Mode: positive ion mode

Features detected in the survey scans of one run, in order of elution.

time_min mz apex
11.55 158.965 4.1e1
11.55 137.971 1.3e1
11.56 112.966 8.7e0
11.56 558.177 5.1e0
11.57 113.019 1.9e1
11.57 101.511 8.1e0
11.57 102.028 6.1e0
11.57 171.155 5.1e0
11.58 158.970 3.4e1
11.58 101.013 7.1e0
11.60 125.969 8.1e0
11.61 337.281 2.2e1
11.62 184.988 3.4e1
11.62 333.253 1.9e1
11.63 507.276 1.9e1
11.63 580.290 9.1e0
11.63 102.035 5.1e0
11.64 126.977 5.1e0
11.64 140.997 1.6e1
11.64 144.981 9.1e0
11.64 354.948 5.1e0
11.66 336.274 1.0e1
11.66 114.016 6.1e0
11.68 139.989 4.1e1
11.68 143.966 3.2e1
11.68 113.016 1.5e1
11.68 172.001 8.1e0
11.69 568.248 1.2e1
11.69 532.356 1.0e1
11.69 130.969 1.6e1
11.69 507.263 1.5e1
11.70 165.992 1.0e1
11.71 337.281 1.7e1
11.71 101.078 9.1e0
11.71 100.964 8.1e0
11.72 522.291 3.5e1
11.73 142.969 9.1e0
11.74 353.275 4.5e1
11.74 143.965 3.1e1
11.75 184.995 3.3e1
11.75 335.269 2.8e1
11.75 261.226 1.4e1
11.75 117.965 1.4e1
11.75 137.972 1.0e1
11.75 101.961 6.1e0
11.77 241.889 2.5e1
11.77 125.967 1.2e1
11.77 243.893 1.1e1
11.78 201.013 1.7e1
11.78 102.091 1.6e1
11.78 100.014 1.2e1
11.79 169.982 1.2e1
11.80 113.020 2.3e1
11.80 158.000 6.1e0
11.80 244.889 5.1e0
11.80 151.976 5.1e0
11.80 165.994 1.7e1
11.80 114.082 6.1e0
11.81 102.511 5.1e0
11.83 149.957 7.1e0
11.84 130.969 1.9e1
11.86 184.990 3.8e1
11.86 115.967 2.5e1
11.87 101.076 1.3e1
11.87 572.435 1.0e1
11.87 256.909 6.1e0
11.88 542.420 5.1e0
11.89 179.002 6.1e0
11.90 113.968 4.5e1
11.90 184.987 3.4e1
11.90 446.318 6.1e0
11.91 112.521 2.4e1
11.91 489.372 1.2e1
11.91 485.384 1.2e1
11.92 396.332 3.3e1
11.92 313.913 8.4e0
11.93 142.970 1.4e1
11.93 149.961 8.1e0
11.93 102.129 6.5e0
11.94 440.366 4.4e1
11.94 155.006 2.2e1
11.94 223.995 1.9e1
11.94 580.295 8.6e0
11.95 410.350 3.2e1
11.96 579.301 2.4e1
11.96 528.410 1.6e1
11.96 498.415 1.4e1
11.96 112.969 1.0e1
11.96 125.979 6.8e0
11.97 445.317 3.6e1
11.97 102.091 1.4e1
11.97 156.984 1.3e1
11.97 366.325 3.8e1
11.97 154.972 1.5e1
11.97 158.006 5.5e0
11.97 145.926 4.5e0
11.98 467.361 1.0e1
11.98 459.336 9.1e0
11.99 454.291 3.1e1
11.99 313.238 2.3e1
